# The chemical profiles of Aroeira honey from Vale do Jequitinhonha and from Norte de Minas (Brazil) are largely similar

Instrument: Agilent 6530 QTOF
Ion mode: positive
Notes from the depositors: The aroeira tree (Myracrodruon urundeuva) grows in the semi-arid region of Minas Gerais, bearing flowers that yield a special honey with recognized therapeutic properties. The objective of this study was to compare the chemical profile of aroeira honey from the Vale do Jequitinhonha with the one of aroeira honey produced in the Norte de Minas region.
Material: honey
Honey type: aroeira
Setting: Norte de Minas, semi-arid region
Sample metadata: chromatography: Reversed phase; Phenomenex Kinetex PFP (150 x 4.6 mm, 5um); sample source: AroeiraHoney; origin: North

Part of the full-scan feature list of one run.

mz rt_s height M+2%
371.128 646 1.4e3 -
130.065 646 1.3e3 -
373.183 647 1.9e3 -
223.096 647 1.6e3 -
549.209 647 1.5e3 -
285.128 647 1.4e3 -
348.126 647 1.3e3 -
425.214 647 1.2e3 -
109.077 647 1.7e3 -
346.129 647 1.6e3 -
317.118 647 1.4e3 -
441.297 647 1.3e3 -
245.079 648 1.7e3 -
303.147 648 1.5e3 -
221.117 648 1.2e3 -
321.125 648 1.1e3 -
179.071 648 1.5e3 -
446.801 648 1.2e3 -
110.073 648 1.2e3 -
150.092 649 1.7e3 -
128.951 649 1.2e3 -
273.185 649 1.2e3 -
261.047 649 1.2e3 -
304.154 649 1.1e3 -
187.111 650 3.1e3 -
207.138 650 1.7e3 -
313.177 650 1.4e3 -
117.071 650 1.2e3 -
145.101 650 1.2e3 -
116.931 650 1.1e3 -
135.117 650 4.3e3 -
181.123 650 3.2e3 -
195.139 650 3.2e3 -
149.057 650 2.5e3 -
291.111 650 2.4e3 -
135.081 650 2.2e3 -
159.116 650 2.2e3 -
239.089 650 1.7e3 -
186.151 650 1.5e3 -
324.135 650 1.5e3 -
284.093 650 1.4e3 -
122.128 650 1.4e3 -
359.058 650 1.2e3 -
133.101 650 1.1e3 -
139.075 651 4.0e3 -
119.086 651 2.6e3 -
391.285 651 2.4e3 -
319.116 651 2.3e3 -
400.217 651 1.9e3 -
417.084 651 1.5e3 -
167.069 651 1.3e3 -
297.056 651 1.3e3 -
158.998 651 1.1e3 -
267.115 651 2.8e3 -
271.115 651 2.6e3 -
425.167 651 2.4e3 -
139.110 651 1.3e3 -
439.184 651 1.2e3 -
287.148 651 1.2e3 -
353.156 651 1.2e3 -
305.066 651 1.1e3 -
355.174 652 2.6e3 -
147.080 652 1.4e3 -
331.107 652 1.2e3 -
114.093 652 1.1e3 -
401.118 652 4.3e3 -
247.131 652 2.5e3 -
265.105 652 1.6e3 -
411.191 652 1.4e3 -
310.100 652 1.1e3 -
365.114 653 2.4e3 -
201.125 653 1.5e3 -
341.157 653 2.0e3 -
346.157 653 1.7e3 -
183.102 653 1.7e3 -
273.175 653 1.3e3 -
402.126 653 1.1e3 -
305.160 653 1.1e3 -
455.183 654 4.6e3 -
195.102 654 2.4e3 -
167.108 654 2.4e3 -
457.203 654 2.0e3 -
533.221 654 1.8e3 -
239.061 654 1.4e3 -
334.156 654 3.0e3 -
277.107 654 2.6e3 -
167.106 654 2.4e3 -
109.076 654 1.8e3 -
201.121 654 1.4e3 -
347.204 655 2.2e3 -
175.007 655 2.0e3 -
549.214 655 1.8e3 -
149.095 655 1.4e3 -
417.207 655 1.4e3 -
257.070 655 1.3e3 -
123.045 655 1.2e3 -
225.149 655 1.2e3 -
363.171 655 1.2e3 -
253.104 655 2.3e3 -
139.113 655 1.6e3 -
223.064 655 1.3e3 -
114.067 656 1.7e3 -
504.301 656 1.3e3 -
110.071 656 1.1e3 -
193.050 656 1.1e3 -
401.178 656 3.7e3 -
407.129 656 2.9e3 -
341.092 656 1.5e3 -
111.091 656 1.3e3 -
389.157 656 1.3e3 -
380.194 656 1.1e3 -
309.132 657 4.0e3 -
281.070 657 3.9e3 -
318.165 657 2.2e3 -
347.168 657 1.7e3 -
265.098 657 1.6e3 -
186.149 657 1.5e3 -
268.065 657 1.4e3 -
613.341 657 4.1e3 -
325.120 657 2.5e3 -
262.108 657 1.6e3 -
326.150 658 3.9e3 -
245.113 658 2.8e3 -
273.169 658 2.5e3 -
381.181 658 1.7e3 -
221.048 658 1.4e3 -
291.119 658 1.1e3 -
118.065 658 1.1e3 -
251.126 658 1.1e3 -
329.170 658 4.0e3 -
121.029 658 3.9e3 -
319.087 658 2.0e3 -
219.101 658 1.7e3 -
244.943 658 1.7e3 -
122.131 658 1.5e3 -
123.118 658 1.5e3 -
441.803 658 1.3e3 -
261.046 658 1.2e3 -
223.066 658 1.1e3 -
393.298 659 4.0e3 -
297.240 659 3.6e3 -
315.158 659 3.0e3 -
295.190 659 2.6e3 -
579.296 659 1.6e3 -
151.035 659 1.2e3 -
257.100 659 1.1e3 -
273.174 659 2.8e3 -
287.148 659 1.6e3 -
330.173 659 1.6e3 -
179.109 659 1.5e3 -
363.109 659 1.4e3 -
197.118 659 1.4e3 -
166.094 659 1.1e3 -
276.196 660 2.3e3 -
353.303 660 1.8e3 -
475.327 660 1.6e3 -
317.120 660 1.1e3 -
137.059 660 1.5e3 -
187.089 660 1.4e3 -
128.951 660 1.3e3 -
321.132 661 4.7e3 -
243.123 661 2.2e3 -
183.105 661 1.4e3 -
313.178 661 1.2e3 -
352.097 661 1.2e3 -
382.149 661 1.2e3 -
333.159 662 2.6e3 -
109.078 662 2.1e3 -
217.048 662 1.4e3 -
239.092 662 1.3e3 -
265.027 662 1.3e3 -
323.140 663 1.7e3 -
241.115 663 1.3e3 -
144.044 663 1.2e3 -
170.997 663 2.4e3 -
347.172 663 2.0e3 -
227.119 663 2.0e3 -
158.996 663 1.7e3 -
561.139 663 1.3e3 -
244.193 663 1.2e3 -
545.174 664 2.2e3 -
533.214 664 1.7e3 -
471.239 664 1.4e3 -
209.111 664 1.3e3 -
271.115 664 1.1e3 -
549.192 664 3.7e3 -
539.158 664 2.7e3 -
510.291 664 2.5e3 -
519.154 664 2.0e3 -
344.148 664 2.0e3 -
183.102 664 1.6e3 -
484.206 664 1.4e3 -
113.966 664 1.4e3 -
601.156 664 1.2e3 -
291.039 664 1.1e3 -
295.112 664 1.1e3 -
403.129 665 2.1e3 -
251.097 665 1.2e3 -
147.081 665 1.2e3 -
141.958 665 1.2e3 -
